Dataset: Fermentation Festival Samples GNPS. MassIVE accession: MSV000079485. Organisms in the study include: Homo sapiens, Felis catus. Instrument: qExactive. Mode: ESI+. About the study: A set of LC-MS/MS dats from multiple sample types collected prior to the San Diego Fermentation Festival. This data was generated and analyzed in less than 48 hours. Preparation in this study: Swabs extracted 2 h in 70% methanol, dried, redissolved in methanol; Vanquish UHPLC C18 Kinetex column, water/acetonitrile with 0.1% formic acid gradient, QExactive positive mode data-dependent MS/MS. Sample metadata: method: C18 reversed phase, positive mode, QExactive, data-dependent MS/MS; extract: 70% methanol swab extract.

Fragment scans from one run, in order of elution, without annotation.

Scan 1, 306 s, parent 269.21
mz <- c(107.086, 109.101, 119.086, 121.101, 123.117, 131.086, 133.101, 135.117, 141.091, 147.117, 149.133, 159.116, 169.159, 209.190, 215.179, 233.190, 251.201, 269.212)
intensity <- c(75, 100, 33, 87, 39, 27, 61, 70, 46, 38, 69, 58, 46, 83, 38, 50, 91, 65)

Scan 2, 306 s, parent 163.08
mz <- c(105.034, 116.966, 119.049, 139.982, 145.065)
intensity <- c(31, 19, 67, 100, 3)

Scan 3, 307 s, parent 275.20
mz <- c(105.070, 107.086, 117.070, 119.086, 131.086, 133.101, 145.101, 147.117, 149.096, 159.117, 163.111, 171.117, 173.133, 177.127, 229.194, 247.204, 257.189, 275.200)
intensity <- c(13, 5, 4, 7, 7, 14, 8, 13, 4, 5, 4, 3, 3, 6, 3, 3, 8, 100)

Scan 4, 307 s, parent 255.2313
mz <- c(107.086, 109.101, 111.081, 111.117, 121.101, 123.117, 125.096, 135.117, 137.132, 139.112, 149.132, 153.127, 163.148, 167.143, 177.164, 181.158, 219.210, 237.221)
intensity <- c(62, 44, 31, 29, 81, 32, 42, 100, 16, 40, 81, 30, 51, 17, 19, 11, 72, 22)

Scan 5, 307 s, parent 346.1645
mz <- c(105.034, 119.049, 149.060, 163.075)
intensity <- c(8, 22, 73, 100)

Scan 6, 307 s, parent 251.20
mz <- c(107.086, 109.101, 119.086, 121.101, 123.117, 127.112, 133.101, 135.117, 137.096, 141.091, 149.096, 149.132, 151.111, 191.180, 195.114, 215.179, 233.189, 251.200)
intensity <- c(30, 77, 23, 42, 21, 16, 15, 39, 20, 100, 13, 20, 21, 18, 35, 12, 18, 49)

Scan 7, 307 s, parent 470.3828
mz <- c(105.070, 107.086, 109.101, 121.101, 125.096, 133.101, 135.117, 137.096, 198.148, 216.159, 262.252, 280.263, 298.242, 298.273, 434.363, 452.374, 470.385)
intensity <- c(2, 3, 6, 6, 2, 3, 3, 2, 12, 100, 3, 40, 2, 33, 2, 8, 27)

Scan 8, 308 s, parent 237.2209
mz <- c(107.086, 109.065, 109.101, 111.081, 111.117, 121.101, 123.117, 125.096, 135.117, 137.132, 139.112, 149.132, 151.148, 163.148, 177.164, 184.093, 219.210, 237.221)
intensity <- c(40, 28, 43, 14, 19, 70, 36, 12, 78, 24, 10, 62, 8, 35, 16, 8, 100, 99)

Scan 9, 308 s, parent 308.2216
mz <- c(107.086, 125.096, 135.080, 138.128, 153.091, 164.107, 192.138, 210.149, 262.216, 290.211)
intensity <- c(5, 6, 4, 3, 3, 19, 100, 3, 5, 32)

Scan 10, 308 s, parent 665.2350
mz <- c(337.104, 337.234, 351.120)
intensity <- c(57, 7, 100)

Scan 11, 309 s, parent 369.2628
mz <- c(105.070, 107.086, 109.101, 119.086, 121.101, 133.101, 135.117, 147.117, 149.132, 151.112, 159.117, 161.132, 163.111, 179.143, 259.205, 277.216, 308.293, 351.253)
intensity <- c(12, 28, 13, 12, 27, 16, 37, 13, 18, 29, 6, 23, 8, 100, 7, 38, 10, 9)

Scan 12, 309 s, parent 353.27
mz <- c(107.086, 109.101, 119.086, 121.101, 123.117, 131.085, 133.101, 135.117, 145.101, 147.117, 149.132, 159.117, 161.132, 163.148, 173.132, 187.148, 243.210, 261.221)
intensity <- c(50, 41, 19, 53, 20, 30, 19, 48, 25, 24, 48, 26, 22, 34, 40, 26, 53, 100)

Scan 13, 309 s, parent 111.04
mz <- c(108.455)
intensity <- c(100)

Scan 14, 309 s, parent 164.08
mz <- c(100.025, 105.034, 106.037, 110.068, 113.964, 116.966, 117.966, 119.049, 120.053, 139.982, 140.982, 164.079)
intensity <- c(1, 2, 4, 1, 5, 2, 3, 9, 36, 4, 12, 100)

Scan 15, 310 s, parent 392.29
mz <- c(105.034, 149.023, 150.026, 163.075, 167.033, 168.037, 195.065, 351.120)
intensity <- c(10, 100, 53, 9, 6, 2, 4, 10)

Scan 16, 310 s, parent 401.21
mz <- c(107.086, 109.101, 271.070, 289.081, 345.143, 401.205)
intensity <- c(1, 1, 6, 4, 33, 100)

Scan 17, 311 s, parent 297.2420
mz <- c(107.086, 109.101, 111.081, 119.085, 121.101, 123.117, 125.096, 133.101, 135.080, 135.117, 137.132, 141.127, 149.096, 149.132, 155.143, 243.211, 261.221, 279.232)
intensity <- c(66, 100, 22, 23, 99, 46, 21, 22, 22, 66, 40, 26, 33, 50, 58, 33, 73, 61)

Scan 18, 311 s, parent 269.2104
mz <- c(107.086, 109.101, 113.096, 121.101, 123.117, 125.096, 135.080, 135.117, 141.127, 149.096, 149.132, 153.127, 155.106, 205.195, 215.179, 223.205, 233.190, 251.200)
intensity <- c(14, 19, 12, 22, 14, 61, 6, 19, 32, 6, 9, 6, 100, 11, 9, 22, 11, 18)

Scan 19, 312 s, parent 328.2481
mz <- c(107.086, 109.101, 119.086, 121.101, 123.081, 123.117, 125.096, 133.101, 135.117, 137.096, 145.101, 147.116, 149.096, 151.111, 163.111, 247.205, 275.200, 293.211)
intensity <- c(40, 71, 21, 18, 14, 16, 50, 100, 18, 30, 16, 16, 18, 57, 22, 29, 56, 67)

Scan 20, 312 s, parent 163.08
mz <- c(105.034, 116.966, 139.982)
intensity <- c(100, 2, 13)

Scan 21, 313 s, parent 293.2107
mz <- c(107.086, 109.101, 119.086, 121.101, 123.080, 125.096, 133.101, 135.117, 137.096, 145.101, 149.096, 151.111, 163.111, 165.127, 177.127, 247.205, 275.200, 293.211)
intensity <- c(21, 18, 16, 19, 14, 39, 18, 15, 24, 15, 23, 31, 24, 14, 18, 26, 48, 100)

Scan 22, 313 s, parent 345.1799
mz <- c(215.044, 233.055, 289.117, 345.179)
intensity <- c(11, 7, 39, 100)

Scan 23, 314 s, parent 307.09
mz <- c(105.034, 149.059, 163.075, 163.112, 191.179, 195.101, 243.174, 261.185, 289.178, 307.093)
intensity <- c(35, 6, 100, 2, 2, 12, 2, 3, 4, 17)

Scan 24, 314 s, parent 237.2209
mz <- c(107.086, 109.101, 111.081, 111.117, 113.060, 121.101, 123.117, 125.060, 125.096, 135.117, 137.132, 149.132, 163.148, 177.163, 191.179, 219.173, 219.210, 237.221)
intensity <- c(36, 47, 16, 14, 6, 71, 39, 10, 7, 70, 21, 57, 34, 12, 8, 7, 100, 90)

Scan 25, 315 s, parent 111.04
mz <- c(111.044, 111.081, 111.092)
intensity <- c(73, 100, 22)

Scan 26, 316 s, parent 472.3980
mz <- c(107.086, 109.101, 121.101, 198.149, 216.159, 252.268, 264.268, 265.252, 270.278, 282.279, 295.226, 300.289, 436.379, 454.390, 472.399)
intensity <- c(3, 5, 2, 15, 100, 4, 6, 3, 10, 60, 3, 63, 7, 12, 30)

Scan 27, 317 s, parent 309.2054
mz <- c(107.086, 109.101, 125.096, 135.080, 151.112, 153.091, 165.091, 171.102, 175.112, 177.127, 179.106, 179.142, 193.122, 205.158, 245.189, 263.200, 273.184, 291.195)
intensity <- c(42, 30, 27, 24, 24, 19, 100, 32, 9, 17, 23, 8, 42, 12, 60, 30, 18, 83)

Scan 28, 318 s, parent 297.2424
mz <- c(107.086, 109.101, 121.101, 123.117, 131.085, 135.080, 135.117, 137.132, 139.111, 141.127, 145.101, 149.096, 149.132, 155.143, 233.225, 243.210, 261.221, 279.231)
intensity <- c(63, 65, 100, 36, 20, 24, 55, 31, 33, 31, 20, 37, 23, 66, 21, 27, 78, 64)

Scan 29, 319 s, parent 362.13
mz <- c(105.034, 106.037, 163.075, 164.078, 165.081, 179.001, 197.012, 215.022, 341.069, 359.080)
intensity <- c(100, 8, 47, 16, 11, 4, 16, 5, 4, 2)

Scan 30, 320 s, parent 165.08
mz <- c(105.034, 106.037, 107.039, 109.101, 141.978, 147.117, 151.070, 165.081)
intensity <- c(75, 81, 94, 2, 14, 2, 2, 100)

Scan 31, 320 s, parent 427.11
mz <- c(105.034, 109.101, 121.101, 147.116, 160.991, 163.075, 179.001, 197.012, 215.022, 237.042, 255.054, 295.084, 341.070, 391.335, 399.111, 409.350, 417.122, 427.106)
intensity <- c(89, 8, 4, 5, 5, 63, 21, 100, 33, 11, 6, 12, 5, 5, 48, 8, 5, 57)

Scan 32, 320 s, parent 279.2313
mz <- c(107.086, 109.101, 119.086, 121.101, 123.117, 131.085, 133.101, 135.117, 137.132, 145.101, 147.117, 149.132, 151.148, 159.117, 173.132, 177.127, 187.148, 279.231)
intensity <- c(25, 100, 12, 30, 67, 19, 12, 28, 43, 12, 13, 23, 15, 17, 37, 12, 15, 32)

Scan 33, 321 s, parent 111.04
mz <- c(106.015)
intensity <- c(100)

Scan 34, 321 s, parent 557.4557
mz <- c(105.070, 109.101, 119.086, 123.117, 133.101, 145.101, 147.117, 161.132, 173.132, 175.148, 187.148, 201.163, 317.247, 401.341, 415.356, 521.434, 539.446, 557.455)
intensity <- c(10, 12, 13, 10, 7, 10, 6, 11, 8, 13, 9, 7, 7, 6, 7, 13, 9, 100)

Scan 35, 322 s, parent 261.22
mz <- c(105.070, 107.086, 119.086, 121.101, 131.085, 133.101, 135.117, 145.101, 147.116, 149.023, 149.132, 159.117, 161.132, 163.148, 173.132, 187.148, 243.210, 261.221)
intensity <- c(11, 30, 13, 29, 25, 14, 26, 19, 17, 15, 20, 19, 22, 20, 20, 16, 100, 78)

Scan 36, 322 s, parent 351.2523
mz <- c(105.070, 107.086, 109.101, 119.086, 121.101, 123.117, 125.096, 133.101, 135.117, 147.117, 149.132, 151.111, 161.132, 179.143, 231.210, 259.205, 277.215, 351.251)
intensity <- c(64, 84, 100, 63, 69, 34, 28, 78, 55, 72, 45, 73, 66, 28, 29, 37, 96, 55)

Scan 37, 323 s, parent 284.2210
mz <- c(105.070, 107.086, 119.086, 133.101, 189.163, 207.174, 235.169)
intensity <- c(9, 47, 2, 7, 18, 100, 7)

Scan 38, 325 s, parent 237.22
mz <- c(107.086, 109.101, 111.080, 111.117, 121.101, 123.117, 135.117, 137.132, 149.132, 153.127, 163.148, 173.101, 177.163, 182.106, 209.093, 219.090, 219.210, 237.221)
intensity <- c(27, 45, 20, 16, 66, 38, 72, 19, 47, 5, 33, 20, 6, 12, 6, 24, 100, 86)

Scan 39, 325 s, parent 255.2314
mz <- c(107.086, 109.102, 111.081, 111.117, 121.101, 123.117, 125.096, 135.117, 137.132, 139.112, 149.132, 153.127, 163.148, 167.143, 177.163, 181.159, 219.211, 237.221)
intensity <- c(62, 55, 34, 24, 84, 26, 45, 100, 10, 34, 87, 26, 61, 24, 17, 16, 69, 21)

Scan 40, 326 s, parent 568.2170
mz <- c(105.034, 149.060, 193.086)
intensity <- c(13, 100, 14)

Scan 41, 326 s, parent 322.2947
mz <- c(107.071, 107.086, 109.101, 119.086, 121.101, 133.086, 135.117, 137.095, 147.117, 151.096, 186.184, 201.004, 221.226, 234.838, 245.226, 263.236, 299.062, 309.750)
intensity <- c(4, 2, 2, 3, 3, 35, 3, 3, 2, 100, 3, 11, 2, 2, 14, 9, 5, 3)

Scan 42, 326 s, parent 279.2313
mz <- c(107.086, 109.101, 121.101, 123.117, 131.085, 133.101, 135.117, 137.132, 147.116, 149.023, 149.132, 151.148, 159.117, 163.111, 163.148, 173.132, 187.148, 279.231)
intensity <- c(27, 100, 30, 59, 19, 14, 30, 47, 13, 17, 25, 16, 17, 13, 13, 40, 15, 31)

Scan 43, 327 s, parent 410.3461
mz <- c(133.086, 151.096, 155.179, 177.112, 195.122, 239.148)
intensity <- c(100, 7, 4, 17, 9, 21)

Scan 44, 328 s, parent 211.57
mz <- c(105.034, 106.037, 149.060, 160.990, 163.075, 179.001, 197.012, 198.015)
intensity <- c(100, 3, 2, 3, 3, 20, 75, 2)

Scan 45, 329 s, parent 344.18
mz <- c(105.034, 106.037, 163.075, 164.079)
intensity <- c(100, 51, 95, 96)

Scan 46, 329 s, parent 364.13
mz <- c(105.034, 106.037, 107.040, 163.075, 164.079, 165.081, 182.994, 197.013, 198.015, 201.005, 219.015, 345.063)
intensity <- c(100, 17, 3, 36, 10, 5, 3, 5, 2, 13, 4, 3)

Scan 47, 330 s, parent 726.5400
mz <- c(105.033, 105.078, 125.097, 163.075, 238.776, 440.756)
intensity <- c(81, 22, 23, 100, 25, 26)

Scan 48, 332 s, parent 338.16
mz <- c(105.034, 109.102, 163.075, 179.001, 197.012, 199.064, 215.022, 217.074, 243.090, 255.090, 269.105, 273.100, 277.216, 281.105, 295.025, 295.084, 299.116, 333.173)
intensity <- c(100, 3, 47, 5, 21, 2, 7, 2, 3, 7, 3, 3, 4, 11, 2, 8, 3, 31)

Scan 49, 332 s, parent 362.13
mz <- c(105.034, 106.037, 107.039, 163.075, 164.079, 165.081, 179.001, 197.012, 215.022, 295.084, 301.037, 319.048)
intensity <- c(100, 12, 2, 60, 28, 16, 8, 14, 3, 3, 5, 5)

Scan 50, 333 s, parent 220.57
mz <- c(105.034, 160.991, 163.075, 179.001, 197.012, 215.022)
intensity <- c(100, 3, 21, 13, 29, 9)

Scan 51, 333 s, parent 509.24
mz <- c(105.034, 163.075, 197.012, 209.064, 215.022, 240.090, 261.077, 301.038, 301.108, 319.048, 381.100, 382.102, 399.111, 503.137, 504.138)
intensity <- c(96, 73, 10, 6, 3, 3, 3, 6, 8, 8, 46, 3, 25, 100, 10)

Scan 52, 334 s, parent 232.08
mz <- c(105.034, 106.037, 163.075, 179.001, 197.012, 215.022)
intensity <- c(100, 3, 6, 13, 55, 22)

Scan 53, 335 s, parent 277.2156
mz <- c(105.070, 107.086, 109.065, 109.101, 119.086, 121.101, 123.117, 125.096, 133.101, 135.117, 147.117, 149.132, 151.112, 161.132, 165.127, 179.143, 231.210, 277.216)
intensity <- c(47, 67, 16, 39, 31, 32, 17, 21, 50, 28, 40, 22, 100, 35, 34, 19, 20, 82)

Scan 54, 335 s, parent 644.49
mz <- c(111.117, 113.133, 117.091, 131.070, 133.086, 177.112, 447.345)
intensity <- c(7, 2, 11, 4, 100, 20, 2)

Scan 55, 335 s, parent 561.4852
mz <- c(109.101, 121.101, 123.117, 133.086, 135.117, 137.132, 151.148, 165.164, 293.247, 307.262, 321.278, 391.356, 405.372, 419.387, 463.377, 525.465, 543.476, 561.486)
intensity <- c(46, 21, 24, 19, 17, 18, 16, 16, 25, 34, 23, 17, 27, 34, 17, 18, 45, 100)

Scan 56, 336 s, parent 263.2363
mz <- c(105.070, 107.086, 109.101, 119.086, 121.101, 123.117, 133.101, 135.117, 137.132, 147.117, 149.132, 161.132, 163.148, 165.163, 175.148, 189.163, 245.226, 263.236)
intensity <- c(15, 20, 64, 23, 31, 31, 35, 25, 12, 31, 22, 27, 20, 13, 23, 12, 100, 95)

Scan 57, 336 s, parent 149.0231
mz <- c(105.034, 107.086, 111.044, 121.028, 149.023)
intensity <- c(11, 1, 1, 16, 100)

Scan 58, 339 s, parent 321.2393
mz <- c(227.986, 239.132, 257.142, 275.152, 303.229, 321.240)
intensity <- c(3, 5, 56, 100, 11, 96)

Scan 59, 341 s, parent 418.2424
mz <- c(123.008, 141.018, 159.029, 169.013, 187.023, 197.008, 197.081, 215.018, 225.075, 243.086, 271.081, 299.149)
intensity <- c(9, 40, 44, 62, 100, 3, 3, 33, 8, 8, 6, 2)

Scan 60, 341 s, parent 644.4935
mz <- c(111.117, 113.132, 117.091, 131.070, 133.086, 177.112)
intensity <- c(10, 4, 12, 5, 100, 20)

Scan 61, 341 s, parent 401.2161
mz <- c(113.023, 123.008, 141.018, 159.028, 169.013, 187.023, 197.008, 197.080, 215.018, 225.075, 243.085)
intensity <- c(3, 24, 88, 69, 94, 100, 3, 4, 13, 4, 3)

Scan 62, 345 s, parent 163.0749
mz <- c(105.034, 116.966, 139.982, 163.075)
intensity <- c(100, 3, 13, 35)

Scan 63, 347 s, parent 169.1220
mz <- c(105.070, 107.086, 109.065, 109.101, 111.080, 113.060, 123.081, 123.117, 127.075, 133.101, 141.054, 151.111, 169.122)
intensity <- c(10, 44, 4, 19, 3, 16, 3, 13, 4, 11, 2, 19, 100)

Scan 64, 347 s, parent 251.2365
mz <- c(107.086, 109.101, 121.101, 123.117, 135.117, 141.127, 149.132, 151.148, 153.127, 169.158, 183.174, 195.174, 233.226, 251.236)
intensity <- c(5, 40, 20, 7, 10, 13, 3, 11, 4, 100, 3, 3, 6, 44)

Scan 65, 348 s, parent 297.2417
mz <- c(107.086, 109.101, 121.101, 123.117, 135.117, 141.127, 147.117, 149.132, 151.148, 153.127, 169.158, 183.138, 233.226, 243.210, 251.236, 261.221, 279.231)
intensity <- c(5, 10, 9, 5, 9, 5, 2, 3, 3, 16, 21, 100, 4, 3, 18, 4, 6)

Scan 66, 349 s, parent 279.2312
mz <- c(107.086, 109.101, 111.081, 121.101, 123.117, 131.085, 133.101, 135.081, 135.117, 137.132, 149.096, 149.132, 153.127, 183.138, 233.226, 243.211, 261.220, 279.231)
intensity <- c(53, 49, 13, 54, 16, 12, 10, 11, 66, 13, 17, 19, 100, 15, 14, 11, 21, 23)

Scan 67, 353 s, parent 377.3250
mz <- c(107.071, 111.117, 113.133, 133.086, 151.096, 177.112, 195.122, 354.202)
intensity <- c(9, 4, 2, 100, 14, 14, 42, 5)

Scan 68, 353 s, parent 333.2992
mz <- c(107.071, 111.117, 113.133, 133.086, 151.096, 269.141)
intensity <- c(16, 4, 7, 66, 100, 2)

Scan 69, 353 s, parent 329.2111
mz <- c(171.080, 187.111, 199.111, 213.127, 227.143, 269.189, 329.210)
intensity <- c(3, 100, 5, 6, 10, 14, 5)

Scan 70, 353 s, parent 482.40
mz <- c(111.117, 113.133, 117.091, 125.133, 127.148, 133.086, 177.112, 195.123, 239.148, 283.174)
intensity <- c(5, 4, 4, 3, 2, 100, 20, 5, 4, 11)

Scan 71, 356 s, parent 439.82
mz <- c(102.068, 111.117, 113.133, 117.091, 127.148, 133.086, 134.089, 151.096, 177.112, 178.115, 195.123, 239.148, 240.152, 422.355)
intensity <- c(3, 3, 2, 3, 2, 100, 27, 5, 15, 5, 5, 17, 10, 3)

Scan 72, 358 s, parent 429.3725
mz <- c(105.070, 107.086, 109.101, 121.101, 123.117, 133.101, 135.117, 145.101, 147.117, 149.132, 157.101, 159.117, 175.112, 253.194, 271.205, 393.351, 411.362, 429.372)
intensity <- c(18, 23, 32, 21, 20, 21, 21, 20, 25, 19, 27, 33, 25, 29, 23, 98, 100, 29)

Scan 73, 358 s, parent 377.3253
mz <- c(107.070, 111.117, 133.086, 151.096, 177.111, 195.122)
intensity <- c(10, 5, 100, 15, 11, 37)

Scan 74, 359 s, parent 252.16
mz <- c(126.044, 139.051, 160.057, 161.064, 163.027, 189.043, 207.054, 233.069)
intensity <- c(3, 10, 4, 100, 6, 4, 11, 19)
